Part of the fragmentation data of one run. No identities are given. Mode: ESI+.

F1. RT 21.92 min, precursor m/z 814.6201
| m/z | Intensität % |
| ---: | ---: |
| 104.1064 | 2 |
| 184.0733 | 6 |
| 814.6168 | 100 |

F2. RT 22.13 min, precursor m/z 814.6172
| m/z | Intensität % |
| ---: | ---: |
| 104.1073 | 9 |
| 132.1029 | 4 |
| 184.0735 | 10 |
| 814.6180 | 100 |

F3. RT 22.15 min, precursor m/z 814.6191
| m/z | Intensität % |
| ---: | ---: |
| 104.1066 | 11 |
| 132.1016 | 2 |
| 184.0735 | 8 |
| 814.6163 | 100 |

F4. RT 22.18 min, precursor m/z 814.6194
| m/z | Intensität % |
| ---: | ---: |
| 104.1070 | 13 |
| 132.1026 | 4 |
| 184.0740 | 9 |
| 814.6180 | 100 |

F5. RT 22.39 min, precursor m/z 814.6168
| m/z | Intensität % |
| ---: | ---: |
| 104.1073 | 20 |
| 132.1027 | 5 |
| 184.0734 | 14 |
| 814.6190 | 100 |

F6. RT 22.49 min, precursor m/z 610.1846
| m/z | Intensität % |
| ---: | ---: |
| 73.0465 | 100 |
| 147.0654 | 45 |
| 149.0449 | 43 |
| 221.0840 | 62 |
| 239.0944 | 35 |
| 266.9993 | 52 |
| 267.9996 | 13 |
| 281.0509 | 44 |
| 285.0095 | 50 |
| 299.0611 | 41 |
| 355.0700 | 100 |
| 356.0712 | 30 |
| 400.9838 | 16 |
| 610.1830 | 66 |

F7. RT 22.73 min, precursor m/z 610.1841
| m/z | Intensität % |
| ---: | ---: |
| 73.0465 | 94 |
| 147.0656 | 39 |
| 149.0450 | 41 |
| 167.0548 | 13 |
| 221.0842 | 54 |
| 239.0943 | 43 |
| 266.9990 | 36 |
| 281.0504 | 32 |
| 285.0105 | 46 |
| 299.0616 | 39 |
| 355.0696 | 100 |
| 356.0714 | 27 |
| 357.0676 | 16 |
| 610.1819 | 76 |

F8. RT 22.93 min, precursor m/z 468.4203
| m/z | Intensität % |
| ---: | ---: |
| 81.0695 | 8 |
| 83.0856 | 14 |
| 93.0699 | 4 |
| 97.1009 | 16 |
| 468.4199 | 100 |

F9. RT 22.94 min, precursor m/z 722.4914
| m/z | Intensität % |
| ---: | ---: |
| 439.2031 | 22 |
| 440.2050 | 4 |
| 495.2672 | 82 |
| 496.2714 | 23 |
| 551.3288 | 32 |
| 552.3317 | 12 |
| 607.3930 | 10 |
| 663.4521 | 100 |
| 664.4562 | 43 |
| 665.4581 | 8 |
| 685.4360 | 24 |
| 686.4376 | 7 |
| 719.5998 | 5 |

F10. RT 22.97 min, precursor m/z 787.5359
| m/z | Intensität % |
| ---: | ---: |
| 124.0868 | 100 |
| 125.0716 | 4 |
| 125.0892 | 8 |
| 184.0731 | 25 |
| 185.0759 | 3 |
| 236.1492 | 5 |
| 276.2680 | 5 |
| 495.2660 | 8 |
| 496.2681 | 2 |
| 498.3814 | 4 |
| 551.3290 | 5 |
| 663.4514 | 14 |
| 664.4549 | 8 |

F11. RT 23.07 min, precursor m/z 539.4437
| m/z | Intensität % |
| ---: | ---: |
| 256.2635 | 4 |
| 264.2686 | 6 |
| 282.2798 | 3 |
| 284.2951 | 7 |
| 539.4426 | 100 |

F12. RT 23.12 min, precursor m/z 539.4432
| m/z | Intensität % |
| ---: | ---: |
| 256.2624 | 4 |
| 264.2678 | 6 |
| 266.2834 | 4 |
| 284.2940 | 7 |
| 522.5253 | 3 |
| 539.4420 | 100 |

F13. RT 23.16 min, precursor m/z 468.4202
| m/z | Intensität % |
| ---: | ---: |
| 81.0701 | 8 |
| 83.0854 | 14 |
| 95.0858 | 4 |
| 97.1010 | 20 |
| 468.4190 | 100 |

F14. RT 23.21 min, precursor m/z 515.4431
| m/z | Intensität % |
| ---: | ---: |
| 177.1275 | 5 |
| 515.4427 | 100 |

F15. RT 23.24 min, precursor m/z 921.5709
| m/z | Intensität % |
| ---: | ---: |
| 253.1309 | 5 |
| 549.2473 | 7 |
| 593.2390 | 49 |
| 594.2435 | 14 |
| 643.2742 | 100 |
| 644.2781 | 42 |
| 645.2810 | 9 |
| 921.5690 | 23 |

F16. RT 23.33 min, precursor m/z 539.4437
| m/z | Intensität % |
| ---: | ---: |
| 264.2676 | 5 |
| 539.4415 | 100 |

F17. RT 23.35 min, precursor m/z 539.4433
| m/z | Intensität % |
| ---: | ---: |
| 95.0855 | 3 |
| 264.2657 | 5 |
| 539.4418 | 100 |

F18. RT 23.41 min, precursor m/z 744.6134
| m/z | Intensität % |
| ---: | ---: |
| 144.1025 | 5 |
| 460.4002 | 66 |
| 461.4035 | 17 |
| 744.6129 | 100 |

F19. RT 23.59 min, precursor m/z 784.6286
| m/z | Intensität % |
| ---: | ---: |
| 96.0805 | 5 |
| 184.0731 | 100 |
| 185.0767 | 6 |
| 259.2420 | 10 |
| 276.2688 | 77 |
| 277.2718 | 17 |
| 294.2773 | 7 |
| 328.3216 | 7 |
| 500.3947 | 5 |
| 604.5648 | 16 |
| 605.5682 | 6 |
| 766.6155 | 42 |
| 767.6194 | 19 |
| 768.6236 | 6 |

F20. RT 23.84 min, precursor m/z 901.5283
| m/z | Intensität % |
| ---: | ---: |
| 95.0857 | 5 |
| 245.2259 | 6 |
| 262.2523 | 85 |
| 263.2553 | 15 |
| 280.2630 | 25 |
| 322.9925 | 17 |
| 366.0346 | 13 |
| 384.0444 | 5 |
| 500.4810 | 55 |
| 501.4839 | 21 |
| 518.4921 | 65 |
| 519.4951 | 24 |
| 520.5043 | 8 |
| 901.5276 | 100 |

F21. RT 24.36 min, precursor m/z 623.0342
| m/z | Intensität % |
| ---: | ---: |
| 331.9539 | 40 |
| 393.9733 | 42 |
| 475.9957 | 37 |
| 477.9914 | 53 |
| 540.0075 | 77 |
| 623.0317 | 100 |

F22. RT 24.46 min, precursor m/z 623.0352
| m/z | Intensität % |
| ---: | ---: |
| 331.9534 | 22 |
| 393.9693 | 34 |
| 455.9859 | 23 |
| 475.9954 | 26 |
| 477.9903 | 42 |
| 540.0032 | 67 |
| 623.0278 | 100 |

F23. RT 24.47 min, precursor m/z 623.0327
| m/z | Intensität % |
| ---: | ---: |
| 331.9541 | 33 |
| 393.9716 | 35 |
| 413.9769 | 22 |
| 455.9844 | 23 |
| 475.9926 | 23 |
| 477.9919 | 39 |
| 540.0048 | 75 |
| 623.0307 | 100 |

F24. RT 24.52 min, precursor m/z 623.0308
| m/z | Intensität % |
| ---: | ---: |
| 289.9423 | 29 |
| 393.9685 | 27 |
| 475.9937 | 37 |
| 477.9893 | 51 |
| 540.0048 | 86 |
| 623.0333 | 100 |

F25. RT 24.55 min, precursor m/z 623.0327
| m/z | Intensität % |
| ---: | ---: |
| 331.9527 | 22 |
| 393.9716 | 42 |
| 413.9765 | 22 |
| 455.9867 | 31 |
| 475.9936 | 28 |
| 477.9897 | 33 |
| 540.0073 | 71 |
| 558.0167 | 38 |
| 623.0313 | 100 |

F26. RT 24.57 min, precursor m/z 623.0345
| m/z | Intensität % |
| ---: | ---: |
| 393.9715 | 46 |
| 413.9788 | 20 |
| 455.9872 | 22 |
| 475.9951 | 27 |
| 477.9875 | 34 |
| 540.0082 | 63 |
| 623.0314 | 100 |

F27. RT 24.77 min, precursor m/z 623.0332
| m/z | Intensität % |
| ---: | ---: |
| 289.9427 | 19 |
| 455.9857 | 20 |
| 477.9898 | 32 |
| 540.0069 | 59 |
| 558.0166 | 23 |
| 623.0304 | 100 |

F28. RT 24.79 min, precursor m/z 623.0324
| m/z | Intensität % |
| ---: | ---: |
| 331.9538 | 21 |
| 393.9716 | 22 |
| 413.9775 | 25 |
| 415.9739 | 28 |
| 455.9871 | 30 |
| 475.9951 | 25 |
| 477.9884 | 35 |
| 540.0053 | 65 |
| 623.0318 | 100 |

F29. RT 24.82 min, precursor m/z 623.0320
| m/z | Intensität % |
| ---: | ---: |
| 331.9532 | 20 |
| 393.9712 | 27 |
| 413.9773 | 26 |
| 455.9869 | 26 |
| 475.9926 | 30 |
| 477.9926 | 31 |
| 540.0065 | 73 |
| 623.0274 | 100 |

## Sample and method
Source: Orbicella faveolata
MS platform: impact II
Preparation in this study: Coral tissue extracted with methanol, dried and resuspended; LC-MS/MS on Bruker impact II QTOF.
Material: coral tissue extract
Time: Winter
Health: healthy (SCTLD absent)
Setting: Sand
Treatment: placebo
Study: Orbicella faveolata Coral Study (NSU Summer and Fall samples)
